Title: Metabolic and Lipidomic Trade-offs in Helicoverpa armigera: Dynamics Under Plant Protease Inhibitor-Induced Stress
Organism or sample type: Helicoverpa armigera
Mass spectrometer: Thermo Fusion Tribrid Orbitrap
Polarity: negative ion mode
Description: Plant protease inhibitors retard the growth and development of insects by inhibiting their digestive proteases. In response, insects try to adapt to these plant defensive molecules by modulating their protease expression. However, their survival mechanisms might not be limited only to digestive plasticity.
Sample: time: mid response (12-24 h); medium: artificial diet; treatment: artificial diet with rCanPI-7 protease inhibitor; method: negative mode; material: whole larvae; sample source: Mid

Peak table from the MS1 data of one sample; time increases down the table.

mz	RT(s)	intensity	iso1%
461.3641	434	9.6e3	-
751.2705	435	6.3e4	40
819.2582	435	5.0e4	37
473.2830	435	3.6e4	31
887.2452	435	3.3e4	37
675.4962	435	3.3e4	39
537.2792	435	2.6e4	30
673.2543	435	1.6e4	47
955.2328	435	1.6e4	-
525.3356	435	1.4e4	-
328.1686	435	1.3e4	-
741.2420	435	1.3e4	-
564.2979	435	1.3e4	-
639.5576	437	8.3e4	39
721.5382	437	5.3e4	53
397.1689	437	4.3e4	21
840.5404	437	2.4e4	48
837.6293	437	2.0e4	-
746.4989	437	1.8e4	47
463.3436	437	1.3e4	-
479.3040	437	1.2e4	-
457.2268	439	4.0e4	32
605.2667	439	1.2e4	-
723.5960	439	1.2e4	-
1023.2199	439	1.1e4	-
440.2240	439	9.9e3	-
456.2189	439	9.7e3	-
1056.6585	441	8.5e4	60
1124.6456	441	2.4e4	52
752.4882	441	1.4e4	-
511.3194	441	1.2e4	-
838.5247	441	9.3e3	-
1192.6330	442	1.2e4	78
559.3079	444	6.4e4	34
627.2954	444	3.5e4	34
695.2831	444	2.7e4	37
763.2704	444	1.7e4	-
341.2699	444	1.6e4	-
705.5440	444	1.3e4	52
831.2580	444	1.1e4	-
899.2453	444	1.1e4	-
308.9163	446	3.2e4	-
465.3137	446	1.3e4	-
825.1083	448	2.0e4	43
310.2107	448	1.8e4	-
485.3277	448	1.1e4	-
769.4995	450	3.2e4	-
905.4742	450	1.9e4	40
788.5088	450	1.2e4	-
973.4611	450	1.0e4	64
837.4865	451	2.1e4	59
929.5793	451	1.7e4	70
792.8606	453	3.1e4	-
421.3114	453	2.9e4	27
568.8407	453	1.9e4	-
834.5513	453	1.7e4	51
876.5613	453	1.4e4	47
637.4331	453	1.1e4	-
662.8301	453	1.0e4	-
772.5155	455	3.7e4	44
718.8563	455	2.5e4	-
1020.6611	455	2.3e4	48
451.3433	455	9.9e3	-
708.8274	455	9.6e3	-
481.3360	457	7.2e4	24
697.5389	457	2.6e4	43
782.8319	457	2.3e4	-
897.4906	457	1.6e4	55
860.8482	457	1.6e4	-
716.8412	457	1.5e4	-
850.8191	457	1.5e4	-
786.8440	457	1.3e4	-
564.9369	457	9.8e3	-
579.8728	457	9.6e3	-
496.9494	457	9.6e3	-
977.6005	458	3.2e4	62
931.5950	458	1.7e4	70
967.5717	458	1.3e4	-
313.2750	458	1.1e4	-
723.5542	460	5.3e4	52
774.5308	460	4.7e4	42
560.3337	460	1.4e4	-
862.5829	462	7.3e4	54
737.5220	462	4.7e4	40
567.4634	462	1.4e4	-
699.4708	462	1.3e4	-
714.2903	462	1.1e4	-
1009.6620	464	9.5e4	56
987.6800	464	7.7e4	71
619.2828	464	6.4e4	34
687.2703	464	6.0e4	37
1077.6490	464	4.9e4	58
1145.6370	464	3.6e4	-
823.2454	464	3.3e4	-
595.2933	464	3.2e4	38
691.2824	464	2.5e4	37
759.2698	464	2.2e4	36
827.2576	464	2.1e4	41
713.2734	464	1.7e4	-
757.2541	464	1.7e4	-
756.2613	464	1.6e4	-
646.3021	464	1.5e4	38
327.2908	464	1.3e4	-
892.2360	464	1.0e4	-
553.3212	466	6.4e4	31
493.3584	466	5.6e4	-
493.3105	466	2.7e4	-
645.2854	466	2.4e4	-
577.2977	466	2.1e4	29
623.2948	466	1.9e4	43
493.3705	466	1.6e4	-
651.4961	466	1.4e4	-
493.2979	466	1.3e4	-
685.2626	466	9.6e3	-
493.3202	467	5.9e4	-
397.3325	467	1.8e4	-
423.3426	467	1.3e4	-
511.3106	469	7.3e4	31
494.3568	469	4.6e4	39
563.3194	469	3.9e4	31
621.2791	469	2.3e4	-
1146.6404	469	2.1e4	44
579.3179	469	2.0e4	-
493.3024	469	1.8e4	-
895.2448	469	1.7e4	-
781.2609	469	1.5e4	-
963.2321	469	1.4e4	-
1106.2277	469	1.2e4	-
755.2578	471	4.0e4	-
689.2662	471	1.9e4	-
929.5800	471	1.8e4	59
423.3449	471	1.8e4	-
562.3489	471	1.0e4	-
917.2351	471	9.5e3	-
901.2616	473	8.0e4	37
858.5516	473	6.3e4	60
834.2777	473	3.8e4	25
539.4325	473	1.9e4	-
507.3516	473	1.3e4	-
767.2945	473	1.3e4	-
754.5045	474	5.9e4	50
825.2418	474	1.2e4	-
1003.4476	474	1.2e4	-
893.2295	474	9.6e3	-
877.4886	474	9.5e3	-
967.5722	476	8.4e4	66
703.3678	476	5.8e4	53
1091.5785	476	4.9e4	72
752.4883	476	3.9e4	-
836.5672	476	3.9e4	51
994.5910	476	2.7e4	50
748.5146	476	1.9e4	65
527.2869	476	1.6e4	-
569.4791	476	1.2e4	-
579.3612	478	7.9e4	31
826.4679	478	5.9e4	53
701.4284	478	5.4e4	39
1037.2361	478	2.9e4	-
606.3803	478	2.9e4	32
891.2329	478	2.5e4	-
1034.6769	478	2.5e4	-
543.3840	478	2.4e4	-
711.5065	478	2.3e4	-
671.2972	478	2.1e4	31
1105.2236	478	2.0e4	-
824.2488	478	1.3e4	-
1173.2116	478	1.0e4	-
578.3140	480	5.4e4	-
910.5441	480	2.6e4	58
970.2521	480	2.0e4	-
719.5118	480	1.5e4	50
849.2482	480	1.1e4	-
595.4962	482	3.2e4	48
908.5278	482	1.7e4	-
978.5316	482	1.7e4	67
853.4889	482	1.3e4	-
729.3837	482	1.0e4	-
615.4057	483	3.0e4	36
605.3769	483	1.8e4	-
631.4703	483	1.7e4	-
587.4327	483	1.7e4	36
585.4746	483	1.1e4	-
969.2489	485	4.6e4	-
705.5326	485	3.1e4	-
494.3600	485	2.3e4	-
753.4921	485	1.9e4	-
728.4880	485	1.5e4	56
509.3401	485	1.4e4	-
1038.2392	485	1.4e4	-
1095.1945	485	1.1e4	-
563.3409	487	2.3e4	35
959.2205	487	1.7e4	-
651.4964	487	1.6e4	-
437.3066	489	3.2e4	33
657.4858	489	1.8e4	-
1027.2077	489	1.6e4	-
760.5202	492	3.5e4	50
504.8647	492	1.8e4	-
364.8779	492	1.5e4	-
561.2665	494	7.4e4	33
